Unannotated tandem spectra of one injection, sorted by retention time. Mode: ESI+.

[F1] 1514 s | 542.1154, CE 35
strong (>30%): 336.021 337.071 412.090
medium (5-30%): 308.062 309.173 411.349 413.091 524.316
weak (<5%): 232.044 233.075 318.177 319.139 523.647

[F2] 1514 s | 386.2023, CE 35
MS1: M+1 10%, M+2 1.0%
strong (>30%): 215.258 342.300 350.065 368.183
medium (5-30%): 137.153 149.039 150.099 179.159 216.049 294.716 306.361 319.915 323.112 343.054 352.097 359.871 370.825 377.203 379.888

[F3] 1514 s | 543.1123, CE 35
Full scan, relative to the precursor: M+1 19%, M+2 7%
strong (>30%): 337.025 338.007 339.052 414.139 415.115
medium (5-30%): 310.129 311.075 413.127 526.156 527.249
weak (<5%): 233.129 308.992 321.103

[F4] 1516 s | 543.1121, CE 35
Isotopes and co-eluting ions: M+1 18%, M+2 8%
strong (>30%): 337.049 413.127
medium (5-30%): 233.090 309.173 319.018 336.236 412.273 525.263

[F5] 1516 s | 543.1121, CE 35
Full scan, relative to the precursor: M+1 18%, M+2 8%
strong (>30%): 337.047 338.040 339.026 413.182 414.177 415.181
medium (5-30%): 233.029 309.053 310.141 311.161 321.162 526.219 527.270
weak (<5%): 235.126

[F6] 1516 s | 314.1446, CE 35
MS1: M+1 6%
strong (>30%): 296.306 297.002
medium (5-30%): 135.036 152.050 278.907
weak (<5%): 215.090

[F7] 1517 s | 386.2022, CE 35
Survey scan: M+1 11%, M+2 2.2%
strong (>30%): 215.065 224.210 266.275 340.192 342.149 350.298 358.375 368.364 376.693 377.339
medium (5-30%): 115.099 119.861 137.970 203.120 204.939 205.783 216.111 221.127 223.063 258.760 261.950 284.055 313.194 328.809 338.165 341.294 345.187 357.199 365.760 373.937 379.934

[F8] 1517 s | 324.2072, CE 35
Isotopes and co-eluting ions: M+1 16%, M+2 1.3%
strong (>30%): 268.123
weak (<5%): 212.111

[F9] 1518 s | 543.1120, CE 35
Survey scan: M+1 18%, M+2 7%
strong (>30%): 337.051 413.107
medium (5-30%): 233.138 309.094 319.112 336.218 412.279 525.216

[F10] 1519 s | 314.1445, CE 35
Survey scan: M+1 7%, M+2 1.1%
strong (>30%): 296.750
medium (5-30%): 134.872

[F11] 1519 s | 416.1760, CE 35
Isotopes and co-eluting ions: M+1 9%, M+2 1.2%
strong (>30%): 320.919 339.027
medium (5-30%): 290.875 338.286 398.710
weak (<5%): 162.903 222.777 335.003

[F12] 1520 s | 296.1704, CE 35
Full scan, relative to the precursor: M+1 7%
strong (>30%): 120.942 121.933 278.236
medium (5-30%): 138.908 139.986 220.075 250.160 251.027 255.046 260.017 279.184 287.175
weak (<5%): 114.843 133.983 232.042 233.133 238.233 252.000 261.083 265.111 268.147

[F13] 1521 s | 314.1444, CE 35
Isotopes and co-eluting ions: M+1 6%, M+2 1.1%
strong (>30%): 296.241 296.945
medium (5-30%): 134.877 152.062

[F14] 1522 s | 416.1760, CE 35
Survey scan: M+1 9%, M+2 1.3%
strong (>30%): 320.854 338.996
medium (5-30%): 338.298 398.682
weak (<5%): 222.891

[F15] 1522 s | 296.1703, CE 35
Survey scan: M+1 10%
strong (>30%): 121.963 254.909 278.168 279.135
medium (5-30%): 120.919 130.909 139.070 140.084 214.882 239.029 241.811 250.131 251.280 259.086 260.058 272.089 287.164
weak (<5%): 164.881 204.107 238.266 253.757 268.996

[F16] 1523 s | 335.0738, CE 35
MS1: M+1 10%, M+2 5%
strong (>30%): 172.049 173.013 289.144 317.179
medium (5-30%): 136.937 141.053 155.090 187.006 201.172 219.065 221.195 291.133 296.772 311.707 313.710
weak (<5%): 154.055 183.050 240.048 298.329 303.065

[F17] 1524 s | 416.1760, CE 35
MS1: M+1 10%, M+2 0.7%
strong (>30%): 320.981 338.942
medium (5-30%): 320.219 398.816
weak (<5%): 162.940 397.245

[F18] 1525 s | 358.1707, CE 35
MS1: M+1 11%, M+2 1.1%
strong (>30%): 151.035 294.939
medium (5-30%): 208.772 231.756 316.927 348.972
weak (<5%): 286.935 301.277 313.205 314.112 329.175 333.957 349.857

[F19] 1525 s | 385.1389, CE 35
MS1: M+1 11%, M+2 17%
strong (>30%): 265.030 367.129
medium (5-30%): 205.048 219.094 223.073 247.123 349.198
weak (<5%): 146.935 215.158 229.117 331.206

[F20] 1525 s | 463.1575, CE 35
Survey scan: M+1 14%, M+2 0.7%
strong (>30%): 445.203
medium (5-30%): 167.050
weak (<5%): 375.343 454.320

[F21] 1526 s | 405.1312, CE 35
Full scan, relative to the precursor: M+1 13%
strong (>30%): 140.948 273.130
medium (5-30%): 140.079 272.333

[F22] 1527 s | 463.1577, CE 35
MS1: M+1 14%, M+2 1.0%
strong (>30%): 445.209
medium (5-30%): 167.050
weak (<5%): 301.193

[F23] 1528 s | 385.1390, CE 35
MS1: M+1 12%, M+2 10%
strong (>30%): 265.128 367.152
medium (5-30%): 204.977 219.164 222.993 247.107 349.245
weak (<5%): 147.031 215.186 229.128 331.224

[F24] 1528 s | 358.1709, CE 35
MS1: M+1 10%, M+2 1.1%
strong (>30%): 151.057
medium (5-30%): 294.873 312.960 339.729
weak (<5%): 133.011 258.979 293.890

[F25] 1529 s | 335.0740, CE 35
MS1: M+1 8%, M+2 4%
strong (>30%): 172.152 173.082 289.054 317.038
medium (5-30%): 149.019 154.991 201.071 213.121 233.099 275.142 299.180 325.223 326.026
weak (<5%): 205.044 237.263 246.999 263.146 272.932

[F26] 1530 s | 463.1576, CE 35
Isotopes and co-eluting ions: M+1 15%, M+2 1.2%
strong (>30%): 445.206
medium (5-30%): 167.063

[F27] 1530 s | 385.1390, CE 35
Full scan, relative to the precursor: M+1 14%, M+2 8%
strong (>30%): 265.117 367.188
medium (5-30%): 205.065 223.126 247.062 349.097
weak (<5%): 146.970 215.140 219.087 229.125 331.060

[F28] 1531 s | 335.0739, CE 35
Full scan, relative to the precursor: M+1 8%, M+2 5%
strong (>30%): 173.049 289.141 317.183
medium (5-30%): 205.038 326.202
weak (<5%): 149.132 201.215 275.051 305.215 325.373 329.367

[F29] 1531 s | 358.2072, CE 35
strong (>30%): 151.025
medium (5-30%): 312.959
weak (<5%): 132.986 295.088

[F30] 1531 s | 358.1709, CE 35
strong (>30%): 151.068
medium (5-30%): 312.913 340.360

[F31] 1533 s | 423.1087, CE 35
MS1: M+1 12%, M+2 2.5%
strong (>30%): 170.924 261.044
medium (5-30%): 405.064
weak (<5%): 387.202

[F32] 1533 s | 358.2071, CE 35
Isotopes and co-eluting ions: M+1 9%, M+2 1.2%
strong (>30%): 151.040
medium (5-30%): 312.888

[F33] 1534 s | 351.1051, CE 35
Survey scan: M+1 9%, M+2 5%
strong (>30%): 304.983 307.110 333.011
medium (5-30%): 188.170 189.059 217.183 220.960 253.210 263.097 270.125 273.146 275.958 291.112 303.309
weak (<5%): 165.083 237.207 271.116 319.062

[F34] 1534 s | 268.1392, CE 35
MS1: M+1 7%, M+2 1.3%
strong (>30%): 232.841 250.193 250.968
medium (5-30%): 88.884 126.936 182.139 196.828 212.174 215.081
weak (<5%): 208.261 226.945 240.990

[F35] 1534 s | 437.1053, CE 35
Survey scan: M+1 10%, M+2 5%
strong (>30%): 261.128 391.061 392.305 393.241
medium (5-30%): 150.911 181.001 207.234 274.122 275.137 287.298 289.150 307.185 311.178 315.278 323.244 407.305 419.226
weak (<5%): 255.133 316.338 349.142 365.180 389.153 401.047 406.494

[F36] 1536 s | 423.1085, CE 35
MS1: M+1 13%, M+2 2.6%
strong (>30%): 261.061
medium (5-30%): 170.944 405.098
weak (<5%): 387.113

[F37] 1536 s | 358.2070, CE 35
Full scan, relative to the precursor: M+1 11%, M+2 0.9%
strong (>30%): 151.026
medium (5-30%): 312.836

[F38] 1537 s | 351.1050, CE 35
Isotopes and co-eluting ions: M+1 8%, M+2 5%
strong (>30%): 188.168 291.098 305.087 307.016 333.153
medium (5-30%): 175.083 189.146 217.118 221.096 244.911 315.061 316.129 342.254
weak (<5%): 105.951 170.985 209.004 253.035 277.201 285.213 297.020 333.953 341.304

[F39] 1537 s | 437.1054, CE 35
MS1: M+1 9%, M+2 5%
strong (>30%): 261.059 275.101 391.082 392.260 393.337 419.304
medium (5-30%): 150.812 231.067 235.068 287.129 289.099 307.256 311.139 315.199 316.100 348.170 361.115 407.150
weak (<5%): 178.155 181.012 323.272 370.054 403.296 421.242

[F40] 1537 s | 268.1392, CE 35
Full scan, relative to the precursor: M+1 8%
strong (>30%): 232.959 250.899
medium (5-30%): 88.922 196.887 212.168 250.244 258.951
weak (<5%): 182.091 215.007 222.228 246.998

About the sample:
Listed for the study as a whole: Petroselinum crispum, blank sample
Instrument: LTQ-FT (Thermo Fisher Scientific)
Sample: tissue: shoot; organism: Petroselinum crispum; cultivar: Paramount; treatment: cultivation shelf grown, 15N labeled
Dataset: LC-MS analysis of parsley
